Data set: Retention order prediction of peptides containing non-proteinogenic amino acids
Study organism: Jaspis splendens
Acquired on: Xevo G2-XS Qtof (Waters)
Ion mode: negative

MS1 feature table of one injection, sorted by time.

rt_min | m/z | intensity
6.96 | 201.150 | 2.7e2
6.97 | 810.845 | 5.9e2
6.98 | 810.857 | 4.7e2
6.98 | 824.846 | 2.7e2
6.98 | 810.340 | 2.4e2
6.98 | 816.842 | 2.2e2
6.99 | 832.830 | 3.3e2
6.99 | 811.345 | 2.8e2
6.99 | 187.131 | 2.4e2
7.00 | 811.857 | 2.6e2
7.00 | 1618.721 | 2.6e2
7.00 | 201.154 | 2.2e2
7.00 | 833.346 | 3.1e2
7.00 | 810.858 | 4.3e2
7.01 | 102.949 | 2.1e2
7.01 | 100.934 | 3.2e2
7.01 | 187.136 | 2.2e2
7.01 | 810.354 | 3.2e2
7.03 | 201.149 | 2.8e2
7.03 | 808.890 | 2.3e2
7.03 | 816.336 | 4.2e2
7.03 | 816.842 | 2.6e2
7.03 | 100.930 | 2.6e2
7.04 | 815.845 | 3.6e2
7.05 | 832.828 | 3.5e2
7.05 | 816.350 | 2.2e2
7.05 | 100.933 | 3.9e2
7.06 | 811.358 | 2.2e2
7.06 | 809.325 | 3.7e2
7.06 | 832.850 | 2.9e2
7.06 | 116.940 | 2.8e2
7.07 | 809.842 | 3.9e2
7.07 | 824.853 | 2.2e2
7.08 | 809.860 | 4.8e2
7.08 | 832.836 | 3.2e2
7.08 | 809.882 | 3.3e2
7.08 | 832.857 | 2.6e2
7.09 | 815.854 | 2.9e2
7.09 | 810.866 | 2.8e2
7.10 | 810.847 | 4.8e2
7.10 | 832.855 | 2.8e2
7.11 | 825.346 | 2.4e2
7.11 | 815.847 | 5.9e2
7.11 | 833.344 | 3.7e2
7.11 | 117.931 | 2.3e2
7.11 | 815.835 | 3.4e2
7.11 | 832.831 | 2.4e2
7.12 | 297.155 | 2.1e2
7.13 | 824.848 | 3.3e2
7.13 | 832.847 | 2.6e2
7.14 | 117.926 | 2.6e2
7.14 | 816.343 | 2.3e2
7.14 | 116.936 | 3.7e2
7.14 | 100.930 | 3.5e2
7.14 | 824.849 | 2.7e2
7.15 | 811.353 | 4.5e2
7.15 | 339.196 | 2.5e2
7.16 | 815.849 | 2.4e2
7.16 | 811.332 | 2.5e2
7.16 | 809.873 | 2.4e2
7.17 | 824.843 | 2.4e2
7.17 | 100.933 | 4.5e2
7.18 | 809.843 | 4.7e2
7.18 | 809.867 | 3.6e2
7.18 | 825.356 | 2.3e2
7.18 | 811.834 | 2.2e2
7.19 | 811.863 | 3.0e2
7.20 | 815.836 | 2.9e2
7.20 | 816.318 | 2.2e2
7.20 | 810.342 | 2.7e2
7.20 | 816.336 | 2.5e2
7.21 | 832.855 | 4.6e2
7.21 | 297.148 | 2.3e2
7.21 | 810.858 | 3.2e2
7.21 | 297.153 | 2.9e2
7.21 | 816.841 | 2.4e2
7.23 | 810.843 | 4.4e2
7.24 | 815.852 | 3.0e2
7.24 | 809.847 | 2.5e2
7.24 | 201.147 | 3.9e2
7.24 | 809.379 | 3.5e2
7.24 | 325.194 | 2.4e2
7.24 | 811.348 | 2.7e2
7.24 | 810.860 | 3.5e2
7.24 | 297.154 | 2.5e2
7.25 | 833.343 | 2.3e2
7.25 | 816.339 | 2.5e2
7.26 | 832.840 | 2.6e2
7.26 | 811.357 | 2.5e2
7.26 | 816.837 | 2.3e2
7.26 | 810.850 | 3.1e2
7.27 | 809.337 | 5.1e2
7.27 | 100.933 | 4.3e2
7.27 | 201.151 | 3.3e2
7.27 | 816.332 | 2.7e2
7.27 | 832.831 | 2.4e2
7.28 | 297.161 | 2.3e2
7.30 | 815.847 | 3.0e2
7.30 | 538.249 | 5.5e2
7.31 | 809.840 | 3.2e2
